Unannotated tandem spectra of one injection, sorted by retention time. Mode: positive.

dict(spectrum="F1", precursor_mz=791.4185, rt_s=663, mz=np.array([263.1379,356.2278,264.1415,618.3602,129.1020,750.3360,424.2969,376.2213,469.3104,768.9084,733.3162,243.1449,120.0808,686.4260,570.3580,759.8979,653.3258,338.2175,773.9107,482.2583,670.3522,596.3058,705.3165,722.3424,768.4236,217.1328,357.2304,297.1905]), rel=np.array([100.0,27.3,14.2,11.6,10.6,9.5,8.7,8.2,8.1,8.0,7.0,6.6,6.1,6.0,5.8,5.6,5.6,5.5,5.5,5.3,5.0,4.9,4.9,4.9,4.8,4.7,4.3,4.3]))

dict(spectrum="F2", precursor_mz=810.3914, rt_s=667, mz=np.array([788.3737,810.3888,788.8751,801.3823,801.8815,779.8701,789.3773,779.3721,802.3809,780.3698,792.3809,120.0804,780.8653,714.8403,737.3572,736.8490,789.8796,706.3370,793.3835,792.8751,715.3452,263.1378,774.3785,765.3671,802.8783,787.8897,765.8709,787.3888]), rel=np.array([100.0,90.1,79.8,61.3,58.3,54.3,39.2,38.8,35.3,31.6,20.5,18.8,18.0,17.7,17.0,16.9,16.6,16.0,15.8,14.6,11.9,9.8,9.5,9.5,8.8,8.8,4.7,4.2]))

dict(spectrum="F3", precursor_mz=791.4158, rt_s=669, mz=np.array([263.1379,356.2280,264.1414,129.1019,469.3112,618.3611,376.2231,424.2951,750.3399,120.0805,338.2152,243.1444,759.9028,768.9123,733.3184,482.2567,705.3145,722.3435,751.3384,760.3951,686.4170,760.8986,768.4001,653.3209,570.3586,596.3029,186.1228,217.1326]), rel=np.array([100.0,27.8,16.5,11.6,10.5,10.4,9.3,8.7,8.6,8.0,7.0,7.0,6.8,6.0,6.0,5.8,5.8,5.6,5.4,5.3,4.9,4.9,4.8,4.6,4.5,4.5,4.5,4.3]))

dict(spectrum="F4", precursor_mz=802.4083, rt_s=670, mz=np.array([802.4086,120.0803,263.1382,794.3906,793.9016,129.1026,772.3261,729.3664,473.1491,341.1814,672.3378,614.8008,415.1605,331.1217,120.0741,197.1282,281.9794,256.8461,211.1434,201.1216,127.0495]), rel=np.array([100.0,25.2,24.9,7.8,6.3,5.6,5.6,5.2,4.9,4.8,4.7,4.6,3.8,3.6,3.3,3.1,3.0,2.8,2.7,2.7,2.0]))

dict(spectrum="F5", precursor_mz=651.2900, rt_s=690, mz=np.array([325.2718,120.0805,326.2761,480.8449,107.9669,580.7672,523.3006,184.0723,563.7890,608.7460,399.1436,129.1023,439.8546,102.0553,116.0710,95.8805]), rel=np.array([100.0,36.9,21.0,5.5,5.3,5.3,4.7,4.6,4.6,4.4,4.3,4.2,4.1,4.0,3.7,3.3]))

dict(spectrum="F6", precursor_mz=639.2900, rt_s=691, mz=np.array([313.2725,120.0803,314.2748,639.2863,386.8837,350.8906,288.9203,92.0465,107.9668,418.8770,548.7653,558.7659,595.2374,551.7775,439.8287,201.1223,468.8235,298.7120,115.0863,163.8618,278.1303,185.1273,399.1491]), rel=np.array([100.0,49.5,30.2,22.2,21.4,18.6,18.5,13.2,10.5,10.1,7.8,7.3,7.3,6.1,5.5,5.4,5.2,5.1,4.9,4.9,4.8,4.7,4.7]))

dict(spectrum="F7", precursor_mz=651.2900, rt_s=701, mz=np.array([325.2723,120.0805,326.2757,92.0459,350.8926,535.7897,184.0736,546.2187,488.7975,554.7476,502.8084,461.2666,107.9670,202.2507,102.0553,193.1620]), rel=np.array([100.0,22.1,21.1,7.7,7.6,6.9,6.5,4.5,4.0,3.9,3.8,3.7,3.6,3.5,3.5,3.1]))

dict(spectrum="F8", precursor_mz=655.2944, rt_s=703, mz=np.array([614.2887,614.7880,221.1275,646.2875,249.1227,646.7910,557.7472,589.7455,647.2910,623.2924,120.0804,558.2505,615.2928,590.2441,358.1704,522.2286,581.2361,647.7795,549.7437,526.2498,632.7947,592.7720,549.2338,494.8173,288.9206,566.7661,222.1302,623.7925]), rel=np.array([100.0,96.3,80.7,74.1,60.6,56.4,45.8,43.2,35.1,32.5,32.3,29.8,29.7,28.1,21.2,20.9,20.8,18.4,17.8,17.3,16.3,9.7,9.2,8.8,8.7,8.3,8.2,8.2]))

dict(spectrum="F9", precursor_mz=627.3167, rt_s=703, mz=np.array([625.3018,120.0807,627.3146,288.9202,243.1142,479.8015,249.1222,540.7598,116.0702,166.0859,107.9668,110.0540]), rel=np.array([100.0,31.2,21.3,7.8,6.4,5.7,4.9,4.6,4.4,4.3,3.9,3.2]))

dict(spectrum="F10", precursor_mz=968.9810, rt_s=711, mz=np.array([968.9775,967.4272,924.4178,820.0065,349.4336,381.8276,167.1431]), rel=np.array([100.0,16.4,11.4,11.0,8.7,7.4,5.0]))

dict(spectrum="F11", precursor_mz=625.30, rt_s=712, mz=np.array([625.3005,120.0806,412.8636,107.9669,384.2344,213.0711,380.1996,550.7706,282.9025,513.7941,243.1130,220.9342,142.1517,115.0861,350.8885,300.9130,268.0525,128.1297,109.8660]), rel=np.array([100.0,14.9,5.9,3.3,2.4,2.3,2.2,2.1,2.0,1.9,1.9,1.9,1.8,1.8,1.8,1.7,1.7,1.6,1.4]))

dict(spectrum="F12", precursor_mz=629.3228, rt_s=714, mz=np.array([629.3199,107.9668,120.0802,594.3014,593.8080,585.3013,566.7851,574.7984,556.7896,528.2587,520.7734,548.7734,584.7982,583.3128,558.7719,230.1150,102.0551,143.9590]), rel=np.array([100.0,49.5,40.1,26.7,16.5,11.8,10.8,10.6,10.6,8.1,7.8,7.7,7.7,7.5,6.4,6.0,5.7,5.3]))

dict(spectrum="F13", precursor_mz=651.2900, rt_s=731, mz=np.array([325.2722,326.2760,120.0805,184.0726,155.0096,535.7883,107.9669,350.8916,247.0561,562.7821,133.0857,470.1712,262.2718,538.7690,437.3998,154.1824,90.9767]), rel=np.array([100.0,29.6,10.4,9.8,7.3,5.0,4.7,3.6,3.5,2.9,2.6,2.4,2.4,2.3,2.1,2.1,2.0]))

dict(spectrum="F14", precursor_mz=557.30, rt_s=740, mz=np.array([418.1831,516.3553,431.1895,430.1822,557.2967,362.8839,418.6844,107.9667,86.0966,380.8953,358.1632,430.6837,477.2761,517.3571,337.1574,474.8306,350.1627,232.9264,431.6943,263.0588,419.1849,92.0466,469.0363,476.2659,492.8391,404.8464,356.9087,477.7779]), rel=np.array([100.0,74.1,51.4,37.7,37.5,37.0,35.2,31.7,25.6,23.3,19.0,18.2,18.0,15.0,14.9,12.8,12.0,10.9,7.0,6.7,6.7,6.2,6.2,6.0,5.8,5.6,5.2,5.1]))

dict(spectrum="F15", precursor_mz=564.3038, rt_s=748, mz=np.array([425.1910,437.1913,311.2566,425.6916,438.1978,437.6940,86.0965,471.8142,233.1487,312.2607,404.8496,313.2712,438.7009,270.0656,424.1827,344.1649,489.8235,426.1933,213.0721,291.0016,133.0857,120.0801,89.0599,350.8911,107.9665,500.7924,498.7950,365.1711]), rel=np.array([100.0,46.3,45.3,41.5,32.2,19.0,16.6,16.4,12.2,11.9,10.2,9.9,9.3,9.1,8.9,7.7,7.5,6.5,6.5,6.2,6.0,5.7,3.9,3.8,3.7,3.5,3.3,3.2]))

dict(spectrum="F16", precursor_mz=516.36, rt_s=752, mz=np.array([107.9668,428.8379,446.8492,430.8365,353.1245,452.8230,86.0966,451.8541,356.9090,407.0647,469.0328,429.8376,402.8446,289.9146,447.8488,120.0806,448.8473,450.8434,92.0390,335.1155,226.9507,404.8517,403.0762,271.9041,516.3580,424.8256,421.8337,414.3306]), rel=np.array([100.0,29.1,23.1,12.6,11.8,11.6,11.2,10.2,9.7,7.0,6.9,6.9,4.0,3.9,3.9,3.7,3.6,3.3,3.1,3.1,3.0,2.9,2.8,2.7,2.7,2.4,2.4,2.3]))

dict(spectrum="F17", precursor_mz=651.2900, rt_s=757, mz=np.array([325.2731,326.2745,184.0727,155.0097,86.0969,92.0391,107.9670,70.0656,350.8945,120.0806,590.1709,127.9856,277.1216,72.0813,89.0602,277.1518,281.2351,121.1010,235.9830,210.1729,87.0448]), rel=np.array([100.0,23.8,19.3,15.5,14.2,11.9,6.2,4.9,4.7,4.6,4.2,3.9,3.6,3.6,3.5,3.3,3.2,3.1,3.1,2.9,2.6]))

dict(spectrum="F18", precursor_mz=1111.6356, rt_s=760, mz=np.array([1111.6418,86.0968,833.4045,393.9206,250.9276,332.6697,107.9675]), rel=np.array([100.0,11.8,11.7,7.7,6.9,6.5,5.8]))

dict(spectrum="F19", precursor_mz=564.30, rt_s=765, mz=np.array([425.1909,437.1915,425.6926,311.2566,438.1990,437.6931,471.8164,426.1950,270.0659,438.7000,312.2590,313.2721,404.8500,365.1695,307.0841,489.8259,213.0724,424.1840,350.8909,86.0966,500.7982,452.0889,107.9665,92.0463,290.9998,234.9756,95.0857,472.8145]), rel=np.array([100.0,51.7,51.1,37.3,36.6,22.8,12.4,10.7,10.5,10.3,9.4,9.4,9.1,7.9,6.8,5.6,5.4,5.1,4.5,4.4,2.9,2.8,2.7,2.7,2.6,2.6,2.5,2.4]))

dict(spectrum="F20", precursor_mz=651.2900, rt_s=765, mz=np.array([325.2722,326.2756,184.0728,86.0969,107.9668,581.5089,95.0861,495.3978,155.0100,251.2364,120.0809,89.0605]), rel=np.array([100.0,22.3,16.9,4.6,3.7,3.7,3.3,3.2,2.8,2.8,2.8,2.5]))

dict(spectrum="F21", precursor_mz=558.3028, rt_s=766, mz=np.array([418.1832,516.3544,431.1906,418.6855,430.1844,517.3592,337.1573,419.1872,430.6843,477.2763,431.6914,107.9666,349.1587,362.8835,350.1654,337.6589,300.0768,380.8925,499.2771,476.2685,477.7798,417.1748,358.1616,263.0595,86.0966,518.3565,432.1921,474.8333]), rel=np.array([100.0,62.0,49.8,43.5,32.3,23.4,22.0,18.4,16.8,16.6,15.7,15.2,11.6,11.4,9.9,9.2,8.7,8.6,8.5,8.4,8.3,8.1,8.1,7.7,7.4,6.7,4.0,3.8]))

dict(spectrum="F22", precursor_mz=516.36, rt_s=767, mz=np.array([107.9668,428.8389,446.8491,452.8204,353.1280,289.9157,430.8378,402.8455,429.8370,86.0970,447.8503,407.8417,356.9134,404.0486,305.9127,448.8474,73.0290,362.8874,271.9046,434.8021,404.8514,120.0813,250.9377,516.3585,133.0852,452.7694,441.8142,438.6779]), rel=np.array([100.0,24.0,18.5,12.6,7.9,6.8,6.7,6.6,6.3,5.7,2.7,2.6,2.5,2.3,2.3,2.2,2.1,2.0,2.0,2.0,1.9,1.9,1.9,1.9,1.9,1.9,1.8,1.8]))

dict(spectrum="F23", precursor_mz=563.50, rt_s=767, mz=np.array([425.1908,437.1903,311.2563,425.6910,437.6932,438.2000,270.0655,365.1715,312.2609,307.0853,313.2718,107.9669,404.8510,155.0101,452.8228,489.8260,344.1655,471.8141,426.1925,291.0027,95.0860,86.0969,97.1017,316.1542,213.0731,81.0704,89.0602,395.1832]), rel=np.array([100.0,50.8,47.6,37.6,26.4,24.1,17.7,13.7,13.4,12.9,12.7,12.2,11.9,10.2,9.9,9.2,8.9,8.1,5.4,5.2,5.0,4.7,4.3,4.3,4.1,3.9,3.7,3.5]))

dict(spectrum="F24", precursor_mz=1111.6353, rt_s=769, mz=np.array([1111.6395,833.4106,86.0969,879.7516,879.4647,410.1721,879.9042,543.3868,430.5078,1049.7836,282.2213,207.9432,878.3488,291.0276,430.0257]), rel=np.array([100.0,9.1,6.2,6.2,5.7,5.5,5.5,5.3,5.3,5.2,5.1,5.0,4.9,4.9,4.7]))

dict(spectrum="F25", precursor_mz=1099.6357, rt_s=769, mz=np.array([1099.6339,1097.6060,819.3927,86.0966,643.5958,451.1805,120.0259,262.9944]), rel=np.array([100.0,27.4,18.1,6.2,6.1,5.4,4.9,4.9]))

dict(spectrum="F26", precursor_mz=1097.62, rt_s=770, mz=np.array([1097.6185,86.0968,92.0389,819.3911,687.5731,251.2898,83.1158,373.8581]), rel=np.array([100.0,10.1,9.6,8.2,5.6,5.0,4.9,4.7]))

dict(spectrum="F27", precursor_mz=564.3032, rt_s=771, mz=np.array([425.1913,425.6931,437.1916,438.1984,311.2563,437.6931,426.1943,438.6989,270.0664,471.8158,312.2620,424.1864,404.8497,313.2708,562.4158,365.1706,86.0966,489.8249,307.0858,155.0097,107.9668,424.6846,350.8898,395.1801,213.0725,291.0015,439.1985,89.0602]), rel=np.array([100.0,43.8,43.2,39.0,31.2,22.0,13.7,13.3,12.5,7.5,7.5,6.8,6.3,5.7,5.7,5.2,4.9,4.8,4.2,4.1,4.0,4.0,3.9,3.8,2.3,2.1,2.0,1.8]))

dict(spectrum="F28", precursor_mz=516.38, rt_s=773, mz=np.array([516.3852,107.9668,428.8363,446.8502,452.8227,429.8369,451.8522,86.0965,92.0464,353.1260,402.8471,335.1141,342.0957,73.0288,120.0801,430.8372,289.9168,384.8402,80.9481,462.4655,396.8148,71.8884]), rel=np.array([100.0,36.9,5.0,4.2,1.5,1.4,1.4,1.3,1.3,1.2,1.2,1.2,1.0,1.0,0.9,0.9,0.8,0.8,0.8,0.7,0.7,0.6]))

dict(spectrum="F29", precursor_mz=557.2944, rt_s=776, mz=np.array([418.1837,516.3547,431.1906,430.1836,418.6855,431.6932,517.3597,430.6856,107.9668,477.2763,337.1585,358.1635,362.8862,380.8945,263.0578,477.7830,419.1865,350.1651,476.2652,499.2784,337.6603,349.1571,130.0862,300.0784,476.7705,86.0971,104.1072,232.9272]), rel=np.array([100.0,60.6,41.2,40.9,34.6,23.4,19.9,19.5,15.0,14.8,10.5,10.3,9.7,8.5,8.3,8.1,7.9,7.7,7.7,7.5,7.0,6.1,5.4,4.8,4.6,4.6,2.8,2.5]))

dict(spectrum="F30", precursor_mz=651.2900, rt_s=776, mz=np.array([325.2724,326.2757,184.0730,649.4647,155.0093,86.0968,107.9668,120.0807,89.0599,173.0192,133.0857,95.0852]), rel=np.array([100.0,21.3,18.6,16.4,9.2,8.7,8.4,3.6,3.0,2.7,2.3,2.1]))

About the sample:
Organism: Nostoc punctiforme
Mass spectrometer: Q Exactive
Preparation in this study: Colonies and surrounding agar extracted; analysed by UPLC-MS on a Q Exactive.
Extract: agar surrounding colonies
Genotype: wild type
Strain: ATCC 29133 (PCC 73102)
Dataset: Nostoc punctiforme ATCC 29133
